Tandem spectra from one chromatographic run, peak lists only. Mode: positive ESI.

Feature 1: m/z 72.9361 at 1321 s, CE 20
mass         height
72.9344      999
41.7528      187
48.7511      187

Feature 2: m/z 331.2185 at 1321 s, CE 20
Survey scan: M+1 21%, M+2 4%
mass         height
331.2164     999
132.9021     810
43.0567      482
146.9651     448
44.0121      439
114.9472     422
226.9692     396
149.9879     388
178.9147     388
167.9153     362
191.9903     362
165.8991     327
72.9342      310
241.9509     310
115.9533     293
209.9650     293
102.9456     267
145.9629     250

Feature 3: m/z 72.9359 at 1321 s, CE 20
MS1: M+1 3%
mass         height
55.9338      999
72.9361      783
42.7273      81
55.0436      81
63.3286      81

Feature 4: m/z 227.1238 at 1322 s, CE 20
mass         height
186.9262     999
44.0491      716
51.0481      170
158.9545     170
179.1354     170
183.2269     170
206.0255     170

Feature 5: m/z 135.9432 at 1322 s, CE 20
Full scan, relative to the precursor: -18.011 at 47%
mass         height
60.9891      999
95.0318      999
111.0375     999
129.1407     999

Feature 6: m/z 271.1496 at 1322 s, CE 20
mass         height
58.0658      999
55.9349      983
254.2460     968
150.9355     921
105.0437     859
130.9760     827
238.8779     827
184.9606     734
233.9750     718
111.9573     687
107.9500     609
230.9930     562
110.9512     546
120.9519     500
109.9239     468
168.9203     390
77.0486      140
82.8947      140

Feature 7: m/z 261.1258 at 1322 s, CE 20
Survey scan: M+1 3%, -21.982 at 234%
mass         height
68.9438      999
158.9706     958
261.1246     916
131.9784     791
90.9473      416
162.9834     312
53.9021      187
116.0109     187
134.8465     187
157.8152     187
161.1178     187
177.8042     187
184.1813     187
187.7865     187
236.2037     187

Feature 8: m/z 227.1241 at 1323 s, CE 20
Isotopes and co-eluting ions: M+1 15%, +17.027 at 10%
mass         height
53.0377      999
55.0519      644
149.1760     161
44.9437      145
117.0170     145
127.0204     145
132.9260     145
169.8515     145

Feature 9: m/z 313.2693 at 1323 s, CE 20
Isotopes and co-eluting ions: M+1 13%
mass         height
208.9547     999
185.9214     931
57.0318      914
219.0032     711
313.2660     593
57.0417      390
213.9337     254
91.0298      152
153.8441     152
187.2355     152
202.8322     152
241.0522     152
243.8200     152

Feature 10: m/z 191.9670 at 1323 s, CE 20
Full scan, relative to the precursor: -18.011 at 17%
mass         height
41.2648      999
44.2697      999
59.9843      999
87.4313      999
88.5754      999
91.1378      999
96.4451      999
103.4985     999
103.8442     999
108.7178     999
137.7124     999
150.4900     999
167.6790     999
168.1128     999
187.9933     999

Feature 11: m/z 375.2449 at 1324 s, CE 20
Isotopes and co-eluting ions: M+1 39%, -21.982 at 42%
mass         height
375.2417     999
210.0309     219
134.8754     205
259.8894     192
249.1080     183
193.9095     174
252.9702     143
129.8774     134
262.8648     125
253.8108     40
306.9166     40
366.0010     40
372.7674     40

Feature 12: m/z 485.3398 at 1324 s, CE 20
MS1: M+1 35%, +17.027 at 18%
mass         height
133.0818     999
291.2286     891
247.2015     867
45.0331      650
89.0569      614
70.0628      578
365.3606     578
312.8739     518
469.7466     470
375.2410     337
361.8797     229
485.3449     217
362.8820     144
58.0309      108
86.9367      108
99.0823      108
151.0651     108
167.8236     108

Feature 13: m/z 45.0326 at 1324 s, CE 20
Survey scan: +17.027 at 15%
mass         height
40.1776      999

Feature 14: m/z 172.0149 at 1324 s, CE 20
mass         height
57.9232      999
66.9948      999
96.0765      999
125.0196     999
152.0210     999
167.0447     999

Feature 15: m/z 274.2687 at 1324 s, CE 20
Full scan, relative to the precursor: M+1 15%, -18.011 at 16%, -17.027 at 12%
mass         height
255.2525     999
42.0327      775
274.2716     379
203.0191     276
58.0022      155
63.0886      155
104.9716     155
180.0116     155
248.9515     155
264.0941     155

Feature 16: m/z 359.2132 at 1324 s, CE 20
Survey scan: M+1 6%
mass         height
193.9991     999
57.0654      979
271.0587     919
279.9207     799
209.0010     699
359.2166     639
177.9113     500
188.9399     480
239.7887     200
54.9038      180
81.0760      180
85.0957      180
174.0166     180
214.0753     180
304.1912     180

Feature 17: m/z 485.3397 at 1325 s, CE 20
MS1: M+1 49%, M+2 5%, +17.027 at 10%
mass         height
45.0330      999
359.2067     338
121.0668     307
106.1440     287
239.1435     225
209.1134     200
360.2025     184
299.1466     138
135.1145     133
262.9274     133
367.8435     67
315.1753     61
78.0577      46
117.8601     46
149.0589     46
169.9171     46
193.2228     46
194.1984     46

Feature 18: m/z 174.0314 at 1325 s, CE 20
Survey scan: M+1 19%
mass         height
44.7206      999
47.0024      999
51.0514      999
56.3031      999
57.2291      999
70.6004      999
75.4989      999
92.6157      999
109.8713     999
147.4361     999
153.2832     999

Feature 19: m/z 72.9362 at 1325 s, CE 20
mass         height
55.9327      999
72.9365      280
57.8778      120
62.3716      120
71.1615      120

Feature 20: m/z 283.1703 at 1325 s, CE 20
mass         height
45.0326      999
57.0692      386
41.0387      280
56.9403      246
152.1487     220
55.0539      193
89.0570      159
72.0795      140
57.9342      125
119.9319     114
153.0983     110
199.0619     91
40.4020      34
55.5298      34
59.6246      34
60.5248      34
62.1732      34
66.6621      34

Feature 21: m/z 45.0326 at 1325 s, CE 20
mass         height
40.9121      999

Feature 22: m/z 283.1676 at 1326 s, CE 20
mass         height
157.4008     999
45.0328      956
55.9346      685
113.9647     685
44.0494      628
222.0103     471
45.5596      214
73.0244      143
103.9980     143
44.5861      128
47.5991      128
54.3091      128
58.2706      128
60.6728      128
64.0284      128
70.3577      128
84.9682      128
88.8597      128

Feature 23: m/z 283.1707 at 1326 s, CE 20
mass         height
45.0330      999
131.9254     270
43.0536      260
79.0577      196
55.0540      177
71.0477      177
41.0388      173
114.9555     167
55.9334      164
57.0688      141
71.0844      141
153.1275     125
46.0271      122
164.9180     122
109.0983     103
133.0840     103
181.0298     96
128.9285     87

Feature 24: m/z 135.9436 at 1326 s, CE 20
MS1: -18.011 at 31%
mass         height
89.9382      999
72.9369      833
49.3565      187
51.2155      187
72.1861      187
77.4492      187
80.8017      187
82.5745      187
90.4699      187
98.2330      187
106.8544     187
109.2988     187
120.2438     187

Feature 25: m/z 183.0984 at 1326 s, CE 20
mass         height
67.9966      999
62.0146      184
98.0804      184
150.0623     184
164.8903     184
173.2110     184

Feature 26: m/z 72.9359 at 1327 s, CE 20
mass         height
55.9337      999
72.9352      572
56.6116      151
42.1315      59
48.6085      59
50.5160      59
56.2819      59
67.0862      59

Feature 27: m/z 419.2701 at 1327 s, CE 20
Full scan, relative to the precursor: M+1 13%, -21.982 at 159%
mass         height
419.2719     999
43.0544      465
173.9207     175
214.9656     175
78.0146      69
78.9726      69
91.9152      69
95.9164      69
103.9083     69
109.9307     69
122.8360     69
123.0033     69
140.0090     69
219.0387     69
234.8866     69
269.8206     69
308.9244     69
324.3673     69

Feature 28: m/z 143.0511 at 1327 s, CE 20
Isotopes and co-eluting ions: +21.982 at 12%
mass         height
55.9334      999
56.9418      945
42.6698      243
43.7983      243
44.1527      243
52.9612      243
78.5458      243
86.5708      243
92.7413      243

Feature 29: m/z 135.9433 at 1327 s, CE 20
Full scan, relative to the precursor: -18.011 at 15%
mass         height
41.4264      999
52.6540      999
55.9122      999
69.1160      999
69.5413      999
84.2770      999
101.5728     999
116.8861     999
120.1336     999

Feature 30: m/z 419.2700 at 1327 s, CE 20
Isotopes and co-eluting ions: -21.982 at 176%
mass         height
419.2739     999
319.9292     564
207.9840     435
244.9089     388
362.1676     223
163.0226     106
222.8702     106
253.7357     106
321.7175     106
378.9346     106
410.8547     106

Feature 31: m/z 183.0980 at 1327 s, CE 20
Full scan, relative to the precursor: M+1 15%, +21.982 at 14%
mass         height
104.0493     999
55.4712      899
75.1756      899
88.4512      899
90.9099      899
152.5097     899
167.7076     899

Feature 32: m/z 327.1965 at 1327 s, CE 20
mass         height
45.0326      999
105.9856     666
132.9008     490
178.9188     472
181.9167     416
130.9063     342
149.0204     259
91.9620      250
44.9962      231
75.9489      83
107.8935     83
108.8752     83
122.0186     83
124.9634     83
166.1845     83
211.0003     83
246.1867     83
267.9598     83

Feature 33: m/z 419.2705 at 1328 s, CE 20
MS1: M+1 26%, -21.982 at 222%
mass         height
419.2701     999
61.0393      871
73.0287      756
150.0235     628
235.8805     602
283.9734     307
266.7880     218
52.0354      115
58.0525      115
64.0938      115
99.9446      115
151.0497     115
175.8730     115
177.8755     115
193.0568     115
250.8149     115
251.0190     115
276.2509     115

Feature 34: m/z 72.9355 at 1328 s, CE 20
mass         height
55.9327      999

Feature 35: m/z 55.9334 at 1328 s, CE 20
mass         height
55.9335      999
53.9380      43

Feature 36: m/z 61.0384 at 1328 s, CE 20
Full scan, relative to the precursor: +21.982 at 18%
mass         height
47.9729      999
51.7094      999
53.8652      999

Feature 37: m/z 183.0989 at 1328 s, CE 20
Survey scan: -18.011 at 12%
mass         height
53.0493      999
40.3601      899
59.6221      899
77.1618      899
83.3848      899
99.1449      899
101.9057     899
103.2428     899
111.6877     899
139.5965     899
159.8236     899
162.6376     899

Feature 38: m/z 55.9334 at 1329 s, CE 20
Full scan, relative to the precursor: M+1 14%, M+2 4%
mass         height
55.9333      999
41.8504      34
43.0856      34

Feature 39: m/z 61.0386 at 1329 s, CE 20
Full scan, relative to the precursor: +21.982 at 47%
mass         height
43.9839      999

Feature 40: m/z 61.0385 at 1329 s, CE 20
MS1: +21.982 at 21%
mass         height
41.7853      999
50.6278      999

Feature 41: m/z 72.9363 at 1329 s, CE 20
mass         height
55.9342      999
72.9384      214
68.1110      119
44.1506      107
45.4381      107
56.5841      107
68.0461      107

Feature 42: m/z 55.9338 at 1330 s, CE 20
mass         height
55.9333      999
40.8458      33
41.8097      33
45.7161      33
52.0229      33

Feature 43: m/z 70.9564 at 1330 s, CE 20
mass         height
54.9385      999
55.9333      703
44.0817      127
47.6186      127
52.9395      127
62.2525      127
62.2897      127
68.5553      127

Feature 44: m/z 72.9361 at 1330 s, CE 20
mass         height
55.9344      999
72.9385      124
47.8075      43

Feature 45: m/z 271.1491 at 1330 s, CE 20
mass         height
72.9371      999
115.0377     999
210.9613     661
160.9043     645
55.9336      630
134.8900     615
147.9802     615
184.9604     569
75.0260      522
122.0584     461
132.9028     461
254.2437     384
73.9649      138
75.9927      138
84.0435      138
121.0068     138
206.1473     138
206.9288     138

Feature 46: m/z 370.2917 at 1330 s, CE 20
mass         height
57.0699      999
309.2731     469
247.2042     460
265.1213     407
71.0909      380
41.0409      371
207.8615     283
55.9344      274
61.0400      150
309.1496     124
40.5250      80
44.5190      80
69.9259      80
70.2654      80
73.4158      80
74.3249      80
102.4554     80
135.1971     80

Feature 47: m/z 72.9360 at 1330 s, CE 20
mass         height
55.9339      999
44.4267      62
50.5429      62
53.0917      62
59.6221      62
63.2910      62
65.0512      62
69.7486      62

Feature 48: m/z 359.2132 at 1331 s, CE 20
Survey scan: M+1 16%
mass         height
137.1306     999
217.8260     792
167.9126     716
173.9216     698
133.9103     641
226.8721     622
160.8400     603
253.8582     584
57.0616      339
116.8793     189
324.8997     189
359.2115     189
79.8873      170
100.8549     170
125.8646     170
193.8481     170
198.1432     170
210.0835     170

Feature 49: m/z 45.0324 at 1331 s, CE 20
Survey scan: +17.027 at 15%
mass         height
44.4749      999
45.4795      999

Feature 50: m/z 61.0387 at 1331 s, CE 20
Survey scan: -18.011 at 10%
mass         height
47.8043      999
56.7734      999

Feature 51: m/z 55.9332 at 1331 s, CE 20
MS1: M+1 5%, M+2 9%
mass         height
55.9334      999
41.5348      50
48.0513      50

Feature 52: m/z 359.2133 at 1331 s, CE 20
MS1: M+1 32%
mass         height
71.0821      999
202.8722     944
359.2101     581
262.9616     400
293.9262     363
46.0152      164
61.9775      164
112.9537     164
144.0851     164
151.8117     164
220.9036     164
267.8878     164
290.2322     164
317.0968     164
341.6842     164

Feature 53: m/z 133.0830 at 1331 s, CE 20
mass         height
61.8872      999
85.1073      999
86.0932      999
106.0824     999

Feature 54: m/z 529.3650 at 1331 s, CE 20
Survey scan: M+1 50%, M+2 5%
mass         height
45.0322      999
315.1739     731
90.0634      660
133.1128     500
71.8873      161
78.0313      161
175.0693     161
215.2589     161
253.9761     161
281.7640     161
343.2432     161
386.9436     161
393.8782     161
403.3706     161
431.1770     161
474.5523     161
501.9194     161

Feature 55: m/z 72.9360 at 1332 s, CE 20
mass         height
55.9333      999
72.9347      500
42.3726      107
53.8583      107

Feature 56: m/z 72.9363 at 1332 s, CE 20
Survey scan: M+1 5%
mass         height
55.9328      999
72.9344      329
42.0458      114
44.5882      114
59.8833      114
61.6241      114
63.5777      114
65.8242      114
67.4355      114
68.0046      114

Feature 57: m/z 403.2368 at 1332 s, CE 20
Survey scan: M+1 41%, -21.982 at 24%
mass         height
107.0832     999
403.2408     730
340.9501     672
78.9349      173
88.0083      173
96.0519      173
122.0881     173
147.9289     173
152.9875     173
222.9265     173
310.7836     173
320.0058     173
330.0705     173
343.7326     173

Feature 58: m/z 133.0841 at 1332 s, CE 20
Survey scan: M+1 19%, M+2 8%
mass         height
57.9340      999
56.9633      972
63.9203      243
119.9235     243

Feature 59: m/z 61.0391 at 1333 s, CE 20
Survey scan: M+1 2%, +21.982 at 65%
mass         height
44.1318      999

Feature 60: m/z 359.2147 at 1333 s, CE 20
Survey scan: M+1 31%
mass         height
359.2141     999
245.9553     833
240.0426     666
196.8992     363
49.0016      136
72.9788      136
111.9171     136
181.9230     136
197.1709     136
284.6895     136
293.2254     136
336.8987     136
348.7218     136

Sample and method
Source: Homo sapiens
Instrument: Bruker TIMS tof MS
This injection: extract: untreated raw urine; material: urine; factor: Metabolite peak Area; chromatography: Reversed phase; Bruker Intensity Solo 1.8 C18-2 (2.1 × 100 mm 1.8 μm 90 Å); sample source: Urine
Data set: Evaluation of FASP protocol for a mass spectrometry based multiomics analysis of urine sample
